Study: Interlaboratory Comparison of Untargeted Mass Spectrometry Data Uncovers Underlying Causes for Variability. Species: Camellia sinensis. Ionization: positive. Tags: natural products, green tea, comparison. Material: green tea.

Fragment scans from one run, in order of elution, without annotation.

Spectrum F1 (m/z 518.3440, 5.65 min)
strong (>30%): 104.1075 184.0745
medium (5-30%): 121.1039 173.1335 183.1169 205.0497 265.1991 309.1041 419.3168 419.3406 420.3348 479.1457 479.1758 500.3159
weak (<5%): 76.9124 86.0986 108.0913 109.1044 124.9982 155.1124 197.1294 211.0952 213.1558 238.0683 251.1705 301.2028 335.2511 365.2837 401.3258 442.2343 457.7116 480.1419 500.2936 501.2625 501.3555 512.2101

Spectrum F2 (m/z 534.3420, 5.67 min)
strong (>30%): 495.1259
medium (5-30%): 104.1075 184.0747 496.1310 516.3087 518.3258
weak (<5%): 105.1104 185.0745 258.1119 419.3212 437.3411 497.1331 519.3342 520.3256

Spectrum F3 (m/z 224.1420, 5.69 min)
strong (>30%): 93.0700 165.0554
medium (5-30%): 79.0537 100.1131 101.9503 119.0473 121.0650 166.0568
weak (<5%): 58.0654 60.0816 91.0542 94.0744 97.9693 99.9686 101.1086 103.0533 137.9639 138.9725 140.9713 141.9346 141.9609 142.9781 143.1170 154.0403 165.0879 182.1950 182.9605 209.1236

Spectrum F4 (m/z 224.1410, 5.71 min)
strong (>30%): 93.0704 121.0657 165.0557
medium (5-30%): 79.0546 100.1126 101.9502 119.0491 137.9649 166.0591
weak (<5%): 58.0644 60.0773 83.0858 91.0546 94.0697 98.9658 102.9241 103.0558 122.0684 138.9725 141.9347 142.9781 143.1180 167.0608 182.9651 207.0397

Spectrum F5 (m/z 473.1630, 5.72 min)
strong (>30%): 341.0635 351.1307 385.0981 429.1151 430.1183
medium (5-30%): 125.0980 139.0422 143.0869 158.1099 173.1300 207.1794 211.1458 237.9210 239.1184 305.1885 306.1233 319.1888 319.2368 320.1940 335.2575 341.2391 359.6732 372.1373 397.3099 409.3505 427.3576 428.3557 429.1919 437.3204 437.3465 445.3598 454.2496 455.3097 455.3395 455.3568

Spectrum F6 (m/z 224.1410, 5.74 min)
strong (>30%): 93.0702 121.0658 165.0552
medium (5-30%): 58.0653 79.0545 100.1124 101.9495 119.0489 138.9694 143.1186 166.0585
weak (<5%): 60.0813 91.0549 94.0730 97.9690 99.9698 122.0714 137.9649 142.9824 167.0600 182.9581 182.9865 183.0858 207.0343

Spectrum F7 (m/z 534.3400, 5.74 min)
strong (>30%): 104.1070 184.0721 518.3223 519.3248
medium (5-30%): 495.1266 500.3148 516.2987 520.3368
weak (<5%): 69.0676 86.0977 105.1092 125.0959 139.0785 159.1187 171.1043 185.0767 189.1620 201.1674 232.2182 284.8844 291.1872 315.1576 351.2470 431.3188 434.7045 442.2504 454.7253 458.2201 470.1886 485.2145 493.3358 495.2990 496.1262 502.3137 516.3179 519.2568

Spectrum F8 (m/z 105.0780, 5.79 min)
strong (>30%): 77.0391 79.0545 103.0548
medium (5-30%): 65.0382 80.0607

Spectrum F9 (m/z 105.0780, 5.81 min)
strong (>30%): 77.0378 79.0555 103.0539
medium (5-30%): 66.0318 70.0677

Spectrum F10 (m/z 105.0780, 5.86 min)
strong (>30%): 65.0392 77.0368 80.0513 89.0828

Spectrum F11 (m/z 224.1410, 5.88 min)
strong (>30%): 93.0699 165.0551
medium (5-30%): 79.0541 100.1117 101.9499 119.0489 121.0654 166.0593
weak (<5%): 58.0656 60.0801 83.0862 91.0527 94.0744 96.9386 97.9688 99.9706 102.9299 122.0702 137.9637 138.9707 141.9347 142.9760 182.9541 182.9658 183.0941

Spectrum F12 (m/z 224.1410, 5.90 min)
strong (>30%): 93.0703 165.0555
medium (5-30%): 79.0541 101.9506 121.0654 166.0617
weak (<5%): 58.0656 60.0799 91.0520 94.0711 97.0990 97.9671 99.9689 100.1118 102.9267 103.0535 119.0489 119.1114 122.0688 125.0745 137.9646 138.9694 139.9685 141.9353 142.9780 182.9598 197.1565
